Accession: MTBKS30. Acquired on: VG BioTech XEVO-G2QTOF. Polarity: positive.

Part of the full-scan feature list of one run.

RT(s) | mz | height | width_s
310 | 177.052 | 2.6e2 | 9
310 | 121.101 | 1.9e2 | 19
311 | 549.222 | 1.0e3 | 6
311 | 149.131 | 6.6e2 | 6
311 | 586.237 | 5.9e2 | 8
311 | 541.206 | 5.9e2 | 6
311 | 497.249 | 3.2e2 | 8
311 | 548.305 | 3.2e2 | 11
311 | 554.254 | 2.5e2 | 9
311 | 449.208 | 1.7e2 | 13
311 | 233.154 | 1.6e2 | 18
313 | 787.314 | 4.9e2 | 7
313 | 147.930 | 1.4e2 | 27
315 | 1210.517 | 1.0e3 | 5
315 | 135.116 | 1.0e3 | 8
315 | 433.234 | 9.5e2 | 13
315 | 265.158 | 9.4e2 | 7
315 | 381.138 | 9.3e2 | 9
315 | 1107.528 | 4.8e2 | 7
315 | 185.079 | 3.7e2 | 11
315 | 991.544 | 2.7e2 | 18
315 | 587.221 | 1.4e2 | 12
317 | 1089.492 | 8.4e2 | 12
317 | 433.241 | 8.2e2 | 13
317 | 1186.457 | 7.9e2 | 11
317 | 1052.472 | 5.7e2 | 9
317 | 445.314 | 4.4e2 | 7
317 | 119.084 | 3.8e2 | 11
317 | 281.148 | 3.5e2 | 13
317 | 531.199 | 3.4e2 | 15
317 | 133.100 | 3.0e2 | 11
317 | 1033.447 | 2.8e2 | 7
317 | 751.305 | 2.8e2 | 25
317 | 415.237 | 2.5e2 | 12
317 | 161.130 | 1.5e2 | 11
318 | 471.271 | 7.9e2 | 9
318 | 483.238 | 3.0e2 | 14
318 | 553.254 | 1.9e2 | 14
321 | 1129.422 | 8.5e2 | 8
321 | 1051.446 | 4.0e2 | 12
321 | 1089.512 | 3.0e2 | 14
321 | 1147.473 | 2.7e2 | 12
321 | 568.207 | 2.1e2 | 15
322 | 1192.970 | 9.5e2 | 13
322 | 1494.080 | 6.5e2 | 5
322 | 1462.602 | 6.4e2 | 13
322 | 1206.470 | 3.9e2 | 14
322 | 989.518 | 3.1e2 | 17
322 | 1143.976 | 3.1e2 | 13
322 | 1174.954 | 3.0e2 | 8
322 | 639.182 | 2.5e2 | 15
322 | 421.233 | 1.8e2 | 14
324 | 1023.530 | 1.0e3 | 16
324 | 1041.542 | 9.4e2 | 13
324 | 435.251 | 9.3e2 | 11
324 | 431.211 | 9.0e2 | 18
324 | 1152.472 | 8.9e2 | 15
324 | 1192.452 | 8.8e2 | 13
324 | 143.071 | 4.8e2 | 8
324 | 987.508 | 4.6e2 | 14
324 | 1444.580 | 4.1e2 | 11
324 | 281.158 | 3.8e2 | 20
324 | 935.414 | 3.7e2 | 14
324 | 1461.596 | 3.7e2 | 10
324 | 1107.486 | 3.7e2 | 19
324 | 213.067 | 3.5e2 | 15
324 | 1163.490 | 2.6e2 | 11
324 | 1484.570 | 2.3e2 | 12
324 | 300.164 | 1.8e2 | 20
326 | 1119.558 | 7.3e2 | 8
326 | 1161.971 | 4.7e2 | 11
326 | 459.311 | 4.2e2 | 10
326 | 187.096 | 4.1e2 | 10
326 | 1153.490 | 3.7e2 | 16
326 | 1201.351 | 3.4e2 | 11
326 | 1462.122 | 3.1e2 | 11
326 | 997.356 | 2.6e2 | 15
326 | 552.235 | 2.3e2 | 20
326 | 109.063 | 1.6e2 | 12
329 | 1161.476 | 7.8e2 | 8
329 | 1453.082 | 6.8e2 | 11
329 | 151.075 | 5.9e2 | 16
329 | 1167.464 | 5.9e2 | 20
329 | 281.151 | 5.6e2 | 25
329 | 1462.078 | 5.4e2 | 11
329 | 1124.478 | 4.7e2 | 10
329 | 444.320 | 4.4e2 | 6
329 | 1183.943 | 4.1e2 | 13
329 | 1144.472 | 3.8e2 | 11
329 | 125.058 | 3.5e2 | 27
329 | 1463.106 | 3.2e2 | 11
329 | 95.084 | 3.1e2 | 13
329 | 1492.581 | 2.7e2 | 10
329 | 587.232 | 2.6e2 | 10
329 | 1112.490 | 2.2e2 | 11
329 | 282.160 | 2.1e2 | 16
329 | 1445.097 | 1.8e2 | 13
329 | 141.088 | 1.5e2 | 14
330 | 1201.949 | 8.1e2 | 13
330 | 1042.551 | 5.0e2 | 13
330 | 488.268 | 4.0e2 | 11
330 | 1050.437 | 3.4e2 | 14
330 | 646.286 | 2.9e2 | 20
330 | 267.204 | 1.8e2 | 12
332 | 499.305 | 3.6e2 | 8
332 | 618.245 | 3.2e2 | 13
334 | 719.319 | 7.1e2 | 14
336 | 293.211 | 3.8e2 | 8
336 | 231.053 | 2.5e2 | 15
338 | 149.132 | 1.0e3 | 4
338 | 204.182 | 3.1e2 | 7
338 | 135.115 | 2.6e2 | 10
338 | 145.100 | 2.2e2 | 15
338 | 158.003 | 2.2e2 | 7
339 | 111.019 | 4.2e2 | 7
339 | 479.273 | 4.2e2 | 4
339 | 1071.509 | 4.1e2 | 11
339 | 121.100 | 3.6e2 | 10
339 | 551.284 | 2.8e2 | 18
339 | 1072.488 | 2.5e2 | 9
339 | 644.267 | 2.1e2 | 6
339 | 424.302 | 1.7e2 | 9
339 | 285.187 | 1.6e2 | 11
340 | 533.218 | 9.1e2 | 7
340 | 576.299 | 6.0e2 | 10
340 | 127.038 | 4.4e2 | 10
340 | 483.311 | 2.8e2 | 6
340 | 723.365 | 2.5e2 | 10
340 | 440.280 | 2.1e2 | 7
340 | 553.236 | 2.0e2 | 4
340 | 109.027 | 1.9e2 | 7
341 | 548.328 | 9.5e2 | 11
341 | 486.248 | 7.5e2 | 13
341 | 205.070 | 6.6e2 | 7
341 | 486.266 | 5.7e2 | 11
341 | 737.338 | 3.0e2 | 13
343 | 703.327 | 1.0e3 | 11
343 | 273.224 | 5.9e2 | 19
343 | 468.246 | 5.1e2 | 5
343 | 231.048 | 3.5e2 | 11
345 | 1334.617 | 9.6e2 | 5
345 | 297.185 | 3.8e2 | 9
345 | 1051.459 | 2.5e2 | 11
347 | 590.278 | 7.4e2 | 8
347 | 991.532 | 5.1e2 | 13
347 | 602.267 | 4.9e2 | 13
347 | 612.282 | 4.9e2 | 9
347 | 151.076 | 4.9e2 | 9
347 | 630.288 | 4.6e2 | 8
347 | 937.501 | 4.4e2 | 12
347 | 920.503 | 3.8e2 | 8
347 | 937.527 | 3.5e2 | 15
347 | 613.300 | 2.0e2 | 19
348 | 1085.477 | 1.0e3 | 11
348 | 1169.968 | 7.5e2 | 9
348 | 287.236 | 5.4e2 | 13
348 | 956.529 | 4.5e2 | 8
348 | 1413.110 | 4.2e2 | 9
348 | 623.195 | 4.0e2 | 17
348 | 1136.449 | 3.9e2 | 8
348 | 1056.477 | 3.9e2 | 13
348 | 1070.478 | 3.4e2 | 15
348 | 1161.472 | 3.4e2 | 8
348 | 1413.594 | 3.4e2 | 11
348 | 95.085 | 3.2e2 | 18
348 | 217.195 | 3.2e2 | 13
348 | 399.148 | 2.6e2 | 14
348 | 483.239 | 2.6e2 | 15
351 | 570.239 | 9.0e2 | 11
351 | 107.085 | 7.0e2 | 45
351 | 955.503 | 4.6e2 | 9
351 | 413.210 | 2.4e2 | 17
351 | 266.158 | 1.7e2 | 15
351 | 109.064 | 1.4e2 | 13
353 | 301.179 | 9.8e2 | 15
353 | 126.098 | 4.6e2 | 19
353 | 567.167 | 3.7e2 | 11
353 | 576.289 | 3.4e2 | 12
353 | 1051.477 | 3.3e2 | 12
354 | 431.221 | 1.0e3 | 12
354 | 1075.520 | 8.9e2 | 8
354 | 267.173 | 7.2e2 | 15
354 | 532.322 | 6.8e2 | 13
354 | 602.261 | 5.2e2 | 16
354 | 705.360 | 5.1e2 | 5
354 | 421.274 | 2.5e2 | 15
356 | 435.251 | 1.0e3 | 8
356 | 501.243 | 4.2e2 | 9
358 | 301.218 | 5.1e2 | 8
358 | 583.232 | 1.9e2 | 9
360 | 186.956 | 1.6e2 | 9
361 | 468.236 | 6.4e2 | 8
361 | 1088.494 | 5.1e2 | 4
361 | 263.142 | 4.4e2 | 8
361 | 407.288 | 3.0e2 | 14
363 | 546.305 | 4.9e2 | 5
363 | 133.101 | 2.8e2 | 18
363 | 171.085 | 2.5e2 | 4
364 | 133.098 | 4.8e2 | 10
364 | 135.116 | 3.4e2 | 8
364 | 650.321 | 2.8e2 | 6
364 | 432.232 | 2.0e2 | 16
364 | 992.562 | 1.8e2 | 11
367 | 558.298 | 4.0e2 | 9
367 | 130.007 | 2.6e2 | 9
367 | 1134.348 | 1.6e2 | 12
367 | 135.080 | 1.4e2 | 12
367 | 184.983 | 1.4e2 | 7
367 | 147.116 | 3.8e2 | 23
367 | 158.007 | 2.4e2 | 10
367 | 110.019 | 2.4e2 | 17
367 | 455.284 | 2.4e2 | 16
368 | 504.293 | 6.8e2 | 5
368 | 990.528 | 4.6e2 | 6
368 | 158.961 | 4.5e2 | 11
368 | 219.173 | 3.2e2 | 13
368 | 583.232 | 2.6e2 | 8
368 | 415.228 | 2.3e2 | 13
368 | 153.128 | 2.5e2 | 84
368 | 112.020 | 1.8e2 | 12
368 | 130.965 | 1.6e2 | 6
369 | 309.185 | 7.4e2 | 7
369 | 973.537 | 7.2e2 | 5
369 | 974.526 | 4.7e2 | 2
369 | 291.173 | 4.0e2 | 7
369 | 989.508 | 3.9e2 | 7
369 | 530.309 | 2.4e2 | 8
369 | 674.302 | 2.4e2 | 4
370 | 687.333 | 4.8e2 | 7
370 | 505.221 | 4.3e2 | 9
370 | 468.250 | 3.4e2 | 11
370 | 381.136 | 3.2e2 | 8
370 | 435.246 | 3.0e2 | 8
370 | 301.181 | 3.0e2 | 8
370 | 161.131 | 2.9e2 | 7
370 | 583.211 | 2.6e2 | 11
371 | 1053.487 | 7.2e2 | 7
371 | 505.234 | 6.4e2 | 5
371 | 689.357 | 6.2e2 | 7
371 | 201.166 | 4.7e2 | 6
371 | 437.277 | 2.9e2 | 9
371 | 465.319 | 2.6e2 | 11
371 | 359.163 | 2.2e2 | 9
374 | 419.262 | 3.7e2 | 9
374 | 483.329 | 3.0e2 | 13
374 | 501.243 | 2.1e2 | 8
374 | 489.276 | 1.7e2 | 10
375 | 1055.490 | 5.9e2 | 9
375 | 1037.494 | 5.1e2 | 8
375 | 1073.501 | 4.3e2 | 9
375 | 614.307 | 3.4e2 | 5
375 | 1054.511 | 3.2e2 | 8
375 | 455.273 | 2.7e2 | 9
376 | 1057.537 | 9.9e2 | 9
376 | 449.242 | 6.6e2 | 9
376 | 205.194 | 2.1e2 | 11
376 | 389.257 | 1.6e2 | 7
376 | 418.250 | 1.5e2 | 5
377 | 433.226 | 3.7e2 | 7
377 | 127.039 | 3.3e2 | 10
377 | 287.240 | 2.7e2 | 9
377 | 530.299 | 2.0e2 | 4
377 | 516.336 | 1.7e2 | 3
377 | 607.224 | 1.5e2 | 3
377 | 149.932 | 1.3e2 | 12
378 | 261.221 | 4.2e2 | 3
378 | 241.217 | 2.5e2 | 5
378 | 527.224 | 2.0e2 | 9
378 | 319.190 | 1.4e2 | 8
378 | 423.293 | 9.9e2 | 13
378 | 588.338 | 2.3e2 | 3
378 | 584.249 | 1.5e2 | 4
379 | 600.294 | 8.2e2 | 4
379 | 547.204 | 3.4e2 | 6
379 | 550.224 | 3.3e2 | 4
379 | 689.351 | 2.8e2 | 11
379 | 531.212 | 1.9e2 | 5
379 | 447.214 | 1.7e2 | 3
379 | 128.949 | 1.6e2 | 5
379 | 529.184 | 1.5e2 | 2
379 | 552.243 | 3.6e2 | 5
379 | 235.169 | 2.0e2 | 8
380 | 487.272 | 5.7e2 | 8
381 | 534.342 | 1.0e3 | 8
381 | 527.243 | 8.6e2 | 4
381 | 425.265 | 3.6e2 | 5
381 | 295.225 | 3.5e2 | 8
381 | 506.296 | 2.5e2 | 9
381 | 204.183 | 2.0e2 | 13
381 | 301.183 | 1.7e2 | 8
381 | 513.261 | 1.5e2 | 7
383 | 506.309 | 5.2e2 | 7
383 | 147.118 | 2.3e2 | 6
383 | 486.286 | 1.6e2 | 7
383 | 130.965 | 1.4e2 | 10
383 | 1011.498 | 8.8e2 | 4
383 | 1014.510 | 3.8e2 | 8
383 | 295.208 | 2.2e2 | 7
383 | 231.047 | 1.6e2 | 12
385 | 323.202 | 9.3e2 | 4
385 | 991.566 | 5.4e2 | 4
385 | 416.229 | 4.6e2 | 3
385 | 974.507 | 3.4e2 | 4
385 | 309.184 | 3.4e2 | 8
385 | 956.514 | 2.6e2 | 5
385 | 266.158 | 2.2e2 | 6
386 | 530.320 | 3.8e2 | 5
387 | 273.219 | 6.3e2 | 8
387 | 149.131 | 4.2e2 | 10
387 | 837.438 | 2.2e2 | 6
387 | 110.020 | 2.1e2 | 24
388 | 130.007 | 3.7e2 | 19
388 | 167.142 | 1.7e2 | 5
390 | 111.019 | 8.5e2 | 36
390 | 443.321 | 4.0e2 | 9
390 | 993.573 | 3.0e2 | 8
390 | 221.192 | 1.8e2 | 5
390 | 511.260 | 1.8e2 | 10
390 | 425.311 | 9.1e2 | 8
390 | 691.371 | 6.4e2 | 6
390 | 472.265 | 4.4e2 | 11
390 | 285.181 | 3.6e2 | 7
390 | 473.290 | 3.1e2 | 7
390 | 417.224 | 2.9e2 | 13
390 | 197.096 | 2.2e2 | 3
390 | 501.244 | 1.4e2 | 10
392 | 171.100 | 7.8e2 | 4
392 | 977.570 | 6.8e2 | 4
392 | 143.068 | 6.3e2 | 4
392 | 284.612 | 4.9e2 | 4
392 | 545.269 | 3.7e2 | 14
392 | 975.552 | 3.4e2 | 6
392 | 958.538 | 1.9e2 | 8
393 | 923.532 | 8.1e2 | 4
393 | 377.172 | 5.5e2 | 10
393 | 128.950 | 1.6e2 | 19
394 | 516.331 | 5.6e2 | 4
394 | 530.306 | 2.1e2 | 7
394 | 102.013 | 1.8e2 | 11
394 | 567.214 | 1.6e2 | 9
395 | 488.302 | 7.6e2 | 6
395 | 545.260 | 6.3e2 | 15
395 | 523.199 | 4.0e2 | 5
395 | 169.974 | 1.6e2 | 14
395 | 449.224 | 6.1e2 | 5
395 | 509.225 | 5.8e2 | 7
395 | 184.984 | 2.6e2 | 7
395 | 601.235 | 1.4e2 | 14
395 | 995.483 | 1.4e2 | 6
397 | 203.175 | 6.1e2 | 4
397 | 377.177 | 3.9e2 | 12
397 | 545.247 | 2.9e2 | 20
397 | 449.239 | 2.6e2 | 10
397 | 111.520 | 1.7e2 | 7
398 | 365.139 | 7.3e2 | 4
398 | 465.232 | 4.6e2 | 7
398 | 224.164 | 2.2e2 | 11
398 | 130.964 | 1.8e2 | 8
398 | 543.246 | 1.3e2 | 7
399 | 507.213 | 9.4e2 | 4
399 | 241.194 | 5.8e2 | 3
399 | 514.312 | 5.6e2 | 5
399 | 956.535 | 2.6e2 | 6
399 | 975.481 | 2.5e2 | 3
399 | 525.237 | 2.5e2 | 9
399 | 293.209 | 1.4e2 | 11
399 | 470.268 | 7.5e2 | 11
399 | 201.163 | 4.3e2 | 6
399 | 269.224 | 3.9e2 | 11
399 | 407.258 | 3.2e2 | 8
399 | 955.544 | 3.1e2 | 8
399 | 237.183 | 1.4e2 | 11
400 | 533.220 | 9.2e2 | 4
400 | 285.185 | 5.6e2 | 7
400 | 175.146 | 2.4e2 | 12
400 | 563.233 | 1.8e2 | 4
400 | 159.116 | 1.7e2 | 12
401 | 287.236 | 1.0e3 | 7
401 | 161.132 | 4.8e2 | 13
401 | 149.132 | 3.1e2 | 9
401 | 184.982 | 2.1e2 | 16
403 | 768.407 | 8.4e2 | 7
403 | 387.269 | 8.0e2 | 7
403 | 692.364 | 6.1e2 | 8
403 | 752.371 | 4.6e2 | 8
403 | 1217.611 | 4.5e2 | 8
403 | 443.311 | 2.4e2 | 10
403 | 437.273 | 2.0e2 | 5
405 | 147.120 | 2.9e2 | 12
405 | 319.985 | 2.5e2 | 11
405 | 266.168 | 2.0e2 | 10
407 | 109.027 | 9.7e2 | 7
407 | 147.116 | 9.4e2 | 12
407 | 123.116 | 6.4e2 | 9
407 | 1029.410 | 5.5e2 | 4
407 | 85.027 | 5.1e2 | 9
407 | 364.016 | 5.0e2 | 9
407 | 159.028 | 3.4e2 | 7
407 | 119.085 | 3.4e2 | 10
407 | 81.069 | 3.1e2 | 15
